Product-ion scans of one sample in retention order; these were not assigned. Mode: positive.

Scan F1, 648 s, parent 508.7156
strong (>30%): 441.297 442.299
medium (5-30%): 256.259 284.288 443.315 455.311 505.332 506.332 506.546
weak (<5%): 97.101 221.135 232.146 243.117 257.113 257.262 265.975 310.012 317.668 327.236 348.179 375.154 399.728 439.154 461.350 471.100 490.341 495.376 503.304 503.340 503.378 506.402

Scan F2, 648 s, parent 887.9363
strong (>30%): 455.315 456.315
medium (5-30%): 158.961 170.997 226.955 227.105 249.120 261.155 269.988 287.162 310.945 320.063 357.244 434.315 439.310 454.318 457.332 459.288 468.351 469.246 469.283 469.315 470.305 471.287 471.344 479.244 504.385 531.531 556.446 608.268 609.269 610.271 660.800 745.580 767.487 851.999

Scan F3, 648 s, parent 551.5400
strong (>30%): 129.988 130.165 136.111 177.109 203.105 205.121 240.265 241.278 253.125 265.965 274.126 279.193 286.303 311.320 346.240 394.257 419.230 430.901 463.382 464.290 465.247 471.219 471.271 481.268 485.362 495.348 503.398 504.421 517.505 549.157 549.292 549.408
medium (5-30%): 508.550

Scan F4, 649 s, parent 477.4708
strong (>30%): 127.145 135.004 184.891 187.925 204.108 220.866 226.955 249.029 257.078 265.160 265.965 270.979 275.166 276.169 276.265 331.143 339.167 355.175 430.327 431.335 441.295 459.292 469.157 474.395 475.101 475.297 475.351
medium (5-30%): 256.258 427.360 433.331 456.831 460.288 474.355 475.248

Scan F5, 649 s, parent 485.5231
strong (>30%): 441.297 442.300
medium (5-30%): 89.057 121.066 128.067 164.073 165.054 180.101 203.111 216.942 255.921 265.965 269.132 289.292 317.920 319.142 342.271 352.832 401.337 417.293 419.304 427.353 435.685 441.450 441.511 442.356 443.307 444.375 445.377 482.261 482.558 483.271 483.333 483.376 483.554

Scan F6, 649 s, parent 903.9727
strong (>30%): 441.297 442.302
medium (5-30%): 226.952 443.300 485.357 702.870
weak (<5%): 111.066 135.011 158.963 188.788 266.959 275.162 289.108 294.201 294.937 362.950 363.860 385.156 389.255 430.919 437.684 441.526 454.304 455.315 469.342 470.330 476.208 481.564 488.319 563.859 576.248 632.797 634.887 770.855 839.495 853.708

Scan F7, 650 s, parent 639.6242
strong (>30%): 125.092 199.099 200.962 206.077 214.108 215.140 226.952 228.956 230.113 233.172 251.137 253.102 254.176 265.955 273.191 275.168 277.218 300.953 301.174 301.225 361.151 375.201 387.259 440.909 441.305 442.303 471.115 504.408 606.508 624.018 634.901 636.597 636.883 637.215 637.390 637.445

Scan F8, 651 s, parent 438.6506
strong (>30%): 119.982 129.991 172.007 172.111 191.130 226.949 232.119 242.283 268.316 291.705 300.968 305.258 307.222 309.700 315.153 316.163 322.974 371.164 372.172 379.192 390.209 434.921 436.236 436.337 436.948

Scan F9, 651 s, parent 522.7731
strong (>30%): 455.312
medium (5-30%): 155.081 170.996 173.078 173.146 184.891 189.018 214.898 232.143 240.132 242.289 243.132 249.148 270.311 275.167 316.166 318.875 320.864 325.288 331.244 345.240 352.387 358.339 369.782 372.146 440.023 441.295 454.163 456.312 457.321 462.286 485.366 492.541 503.322 504.313 519.561

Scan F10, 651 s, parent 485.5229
strong (>30%): 441.297 442.304
medium (5-30%): 111.105 142.053 164.071 167.064 180.101 201.049 226.949 246.161 249.044 257.116 285.001 324.169 359.131 401.388 402.936 441.949 443.310 444.390 466.535 481.550 482.266 482.813 483.261 483.297 483.354 483.554
weak (<5%): 482.564

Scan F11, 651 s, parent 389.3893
strong (>30%): 122.103 129.984 147.118 167.033 177.107 184.891 302.124 305.175 333.268 359.217 360.210 371.229 374.233 385.820 386.238 387.093 387.192
medium (5-30%): 277.129 321.863 333.195 334.191 371.283 372.227 375.240 376.240 387.227

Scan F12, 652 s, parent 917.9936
strong (>30%): 455.314
medium (5-30%): 190.913 226.068 226.950 229.115 243.932 272.179 280.048 313.268 315.153 362.922 392.922 430.921 441.294 454.299 456.312 483.333 485.251 485.353 489.887 498.902 503.357 521.327 535.446 538.255 565.243 583.867 610.900 621.257 639.283 641.258 692.340 729.557 787.832 900.576 915.697

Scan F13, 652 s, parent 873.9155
strong (>30%): 441.296 455.312 456.315
medium (5-30%): 442.300 593.276 594.278 871.570
weak (<5%): 217.118 226.950 253.194 315.158 317.181 412.923 430.919 438.503 439.500 443.300 444.471 453.296 455.163 457.277 457.318 458.213 473.320 496.331 533.252 534.257 592.263 595.266 706.910

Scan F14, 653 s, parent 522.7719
strong (>30%): 275.159 455.311 456.316
medium (5-30%): 112.047 133.090 148.931 151.070 184.885 185.888 216.860 231.137 239.174 240.271 258.099 264.704 270.272 270.316 271.285 299.122 315.148 317.129 320.864 321.310 321.862 345.240 355.227 386.175 438.155 441.296 459.044 459.270 503.308 505.404 518.732 519.342 521.255

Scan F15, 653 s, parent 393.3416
strong (>30%): 391.319
medium (5-30%): 107.965 149.026 179.114 189.040 238.904 249.255 271.244 281.735 320.130 333.188 333.280 360.217 390.249 391.275

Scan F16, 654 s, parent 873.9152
strong (>30%): 441.296 455.312 456.315
medium (5-30%): 438.502 442.300 457.318 592.268 593.272 594.279 871.574
weak (<5%): 147.188 226.952 243.945 265.967 315.155 316.164 338.183 430.913 439.505 441.377 443.302 453.341 455.402 457.275 458.090 458.326 459.377 474.327 492.281 493.266 533.254 534.253 592.372 595.279 600.412 740.839

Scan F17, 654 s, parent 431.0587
strong (>30%): 149.022 158.963 226.953 429.319
medium (5-30%): 127.147 141.181 149.098 150.030 159.967 167.037 174.939 177.115 228.960 229.010 243.943 262.124 269.086 275.171 284.155 289.181 293.169 294.175 294.947 300.984 305.123 307.191 308.193 311.285 364.262 372.254 374.275 415.247 428.285 428.356 428.389 429.275

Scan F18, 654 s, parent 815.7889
strong (>30%): 135.002 179.181 190.971 209.038 226.951 230.986 242.928 265.962 268.111 281.889 315.106 362.922 381.206 385.179 385.218 393.242 429.259 430.914 441.302 455.306 456.312 467.245 469.920 474.945 538.271 539.259 540.266 540.898 542.918 561.249 580.301 591.484 610.911 683.445 745.428 813.590

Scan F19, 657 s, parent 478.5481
strong (>30%): 141.162 149.022 289.178 293.176 433.327 441.294 459.279
medium (5-30%): 91.057 120.985 155.141 167.033 178.099 184.889 205.118 222.143 226.955 229.092 275.164 307.188 315.156 342.935 343.130 390.207 417.367 431.340 434.346 441.365 442.223 442.293 460.309 475.298 475.367 475.410 476.277 476.327 476.365

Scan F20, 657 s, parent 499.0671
strong (>30%): 455.313 456.315
medium (5-30%): 226.951 362.923 457.320 497.275
weak (<5%): 127.045 158.961 163.076 184.895 216.784 227.954 229.083 275.063 294.931 296.939 299.192 303.208 311.166 329.172 369.974 430.910 431.229 433.202 439.240 455.162 458.323 460.104 463.769 466.816 495.834 496.286 496.333 496.562 497.232 497.311

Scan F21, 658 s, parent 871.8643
strong (>30%): 438.502 441.298 455.314 593.276
medium (5-30%): 226.951 439.505 442.302 456.318 533.258 592.268 594.283
weak (<5%): 161.136 237.231 315.157 329.173 377.213 430.904 440.285 440.513 443.302 457.320 459.208 459.307 492.248 534.258 535.255 565.294 566.887 595.277 610.397 702.869 718.890 859.260 867.574 868.575 869.577

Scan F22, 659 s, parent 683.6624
strong (>30%): 161.057 172.090 175.037 192.114 201.160 213.135 239.126 248.164 265.966 275.158 276.167 293.135 315.189 316.210 323.093 339.051 339.238 347.193 358.224 361.239 399.292 411.963 436.148 439.295 455.325 469.175 484.228 617.122 618.128 618.584 619.530 623.469 643.278 653.472 673.140 680.495

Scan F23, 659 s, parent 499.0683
strong (>30%): 455.313 456.318
medium (5-30%): 158.963 226.952 457.321
weak (<5%): 155.126 175.016 188.106 226.806 226.983 227.037 227.955 242.160 252.875 287.096 294.936 298.023 355.004 362.922 377.270 398.219 430.904 441.387 445.938 455.396 456.402 458.947 459.008 486.380 495.843 496.315 496.827 497.243 497.269 497.328 497.385

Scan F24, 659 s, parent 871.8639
strong (>30%): 441.297 455.314 593.275
medium (5-30%): 438.504 439.506 442.301 456.318 533.253 592.267 594.277
weak (<5%): 158.965 226.951 290.348 292.978 324.275 366.371 377.267 397.267 430.918 440.516 442.505 443.305 457.320 473.825 496.367 534.258 535.258 566.913 567.899 573.388 595.289 596.427 741.871 867.570 868.578 869.588

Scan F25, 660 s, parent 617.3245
strong (>30%): 108.084 129.982 158.961 185.078 185.117 188.052 198.953 209.033 210.110 223.064 225.077 226.977 228.039 229.023 282.047 287.008 289.142 297.210 315.224 331.234 334.218 353.817 355.068 356.071 374.093 391.171 401.302 480.318 497.475 516.380 525.426 613.252 613.341 614.350 615.404 615.537

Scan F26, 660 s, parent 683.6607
strong (>30%): 155.069 189.013 263.205 291.154 331.193 362.201 371.239 455.311 467.367 517.384 617.117 618.120 643.981 681.465
medium (5-30%): 174.977 191.142 200.024 200.103 221.107 265.966 275.156 276.164 290.219 339.158 343.134 345.238 364.944 367.892 434.288 470.271 494.471 496.265 535.320 555.418 578.814 680.447

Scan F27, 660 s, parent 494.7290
strong (>30%): 455.314
medium (5-30%): 226.951 456.317 457.317
weak (<5%): 158.964 185.130 189.013 193.004 243.994 251.024 258.798 270.312 294.940 299.999 315.137 325.153 327.223 331.680 352.261 376.232 391.222 427.280 430.911 447.238 453.297 455.411 468.995 492.654 493.215

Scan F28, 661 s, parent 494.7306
strong (>30%): 455.313 456.316
medium (5-30%): 226.948
weak (<5%): 133.095 158.019 158.961 168.947 171.004 173.019 175.151 188.103 196.140 204.137 213.792 217.192 271.983 294.941 314.663 362.932 395.234 396.014 438.261 447.347 452.339 455.489 455.818 456.105 456.228 457.326 463.281 464.266 471.805 473.300 477.374 492.777 493.204

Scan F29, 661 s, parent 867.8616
strong (>30%): 438.502 455.313 533.254 592.270 593.276
medium (5-30%): 226.947 322.865 363.189 430.912 434.282 435.338 439.507 440.504 441.298 534.251 594.277 595.285 806.562 865.505
weak (<5%): 158.966 200.125 232.996 259.134 265.966 343.222 425.295 433.346 442.298 459.220 520.246 531.309 566.817 581.351 593.359 613.355 865.805

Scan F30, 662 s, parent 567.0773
strong (>30%): 226.953 362.925 430.915
medium (5-30%): 132.989 158.965 181.080 184.073 194.130 223.034 254.149 254.285 265.956 266.960 267.158 270.041 275.166 283.315 292.964 294.940 298.023 304.270 372.259 431.918 432.919 463.263 497.186 498.900 503.480 523.230 530.519 532.335 549.378 563.371 563.474 565.346 565.384

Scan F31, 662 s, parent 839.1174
strong (>30%): 226.952 430.909 566.886 583.244
medium (5-30%): 136.075 228.971 241.090 253.005 272.998 302.208 362.921 395.305 401.936 405.332 432.922 455.310 455.326 456.330 515.069 566.168 567.902 583.295 584.246 617.503 634.878 635.908 702.861 702.912 769.586 771.470 771.895 821.526 835.426 836.663 837.484 837.564

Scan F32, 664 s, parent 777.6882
strong (>30%): 697.433 698.440
medium (5-30%): 145.047 149.060 158.966 159.114 203.072 205.099 225.104 227.952 228.149 280.265 294.945 325.103 343.220 345.234 347.141 349.268 359.222 377.220 386.861 437.278 456.360 509.290 514.365 537.909 641.377 673.176 694.367 699.440 707.476 744.458 774.495 774.539 775.430 775.885

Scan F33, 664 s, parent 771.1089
strong (>30%): 226.950
medium (5-30%): 132.982 158.963 175.952 219.117 226.988 228.962 249.142 256.960 269.031 270.977 283.952 294.940 313.272 337.134 340.100 349.201 362.930 363.922 407.166 408.304 428.864 430.917 469.939 473.361 489.312 498.902 505.335 507.281 566.885 600.521 604.101 634.871 695.479 711.603 718.397

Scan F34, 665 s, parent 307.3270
strong (>30%): 305.157
weak (<5%): 72.036 92.055 135.002 149.030 161.128 183.134 185.072 196.965 205.204 206.254 217.191 220.999 221.230 226.952 243.058 243.940 266.212 291.162 292.964 302.140 304.296 305.206 305.301

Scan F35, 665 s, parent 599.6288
strong (>30%): 226.951 234.158 265.975 279.197 281.148 294.937 301.146 303.142 340.319 344.225 423.221 461.872 596.390 597.375 597.588
medium (5-30%): 105.068 163.035 171.092 172.085 232.131 243.943 254.275 281.105 305.217 307.265 365.232 494.585 513.340 531.375 533.414 535.260 539.303 540.306 596.791 597.316 597.424

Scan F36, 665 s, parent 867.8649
strong (>30%): 438.504 592.270 593.275
medium (5-30%): 226.950 295.131 363.191 430.921 432.253 439.513 440.519 441.294 455.312 456.320 459.220 463.247 520.237 533.254 534.258 594.280 595.283 819.547 865.504
weak (<5%): 252.878 262.189 297.183 328.198 377.196 377.245 388.853 403.009 431.254 444.296 478.273 517.323 588.479 865.559

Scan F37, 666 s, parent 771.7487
strong (>30%): 158.966 226.951 362.924 498.902 566.885
medium (5-30%): 108.083 227.123 227.947 246.117 247.127 269.952 288.918 315.148 341.182 362.836 364.927 395.146 430.916 455.310 461.346 469.914 489.328 499.927 594.421 606.890 634.880 635.886 683.560 685.387 701.517 716.658 767.284 767.488 768.646 769.448 769.501

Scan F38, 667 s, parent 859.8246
strong (>30%): 226.952 362.924 427.281 429.332 430.913 438.500 441.297 442.296 455.312 456.311 857.682
medium (5-30%): 119.082 135.115 151.073 294.940 401.937 413.264 428.283 429.248 430.333 431.172 439.508 440.510 447.908 457.326 498.902 537.900 581.275 583.878 651.869 702.849 719.845 770.851 855.593 856.689 857.529

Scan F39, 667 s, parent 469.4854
strong (>30%): 226.955 265.963
medium (5-30%): 116.052 132.987 156.076 158.955 172.111 173.118 173.207 175.019 177.110 197.972 200.953 219.125 239.144 259.130 263.233 264.932 270.020 296.016 322.971 328.227 337.188 368.891 382.871 385.160 405.249 427.294 429.317 432.055 435.353 466.321 466.526 466.781 467.304

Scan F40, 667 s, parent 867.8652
strong (>30%): 438.502 533.255 592.268 593.273 594.276
medium (5-30%): 158.967 226.951 294.942 439.302 439.508 441.297 455.311 486.818 534.264 566.893 575.267 595.281 595.317 634.870 865.505 865.567 865.615
weak (<5%): 193.122 297.154 311.164 363.194 388.855 422.885 432.260 442.302 456.318 463.247 561.239 592.328 609.291 799.478

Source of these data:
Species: Cyanobacteria
Acquired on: maXis
Preparation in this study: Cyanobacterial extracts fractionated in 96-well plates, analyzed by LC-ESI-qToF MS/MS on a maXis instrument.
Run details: method: LC-ESI-qToF MS/MS, maXis
Dataset: Cyanobacteria
Repository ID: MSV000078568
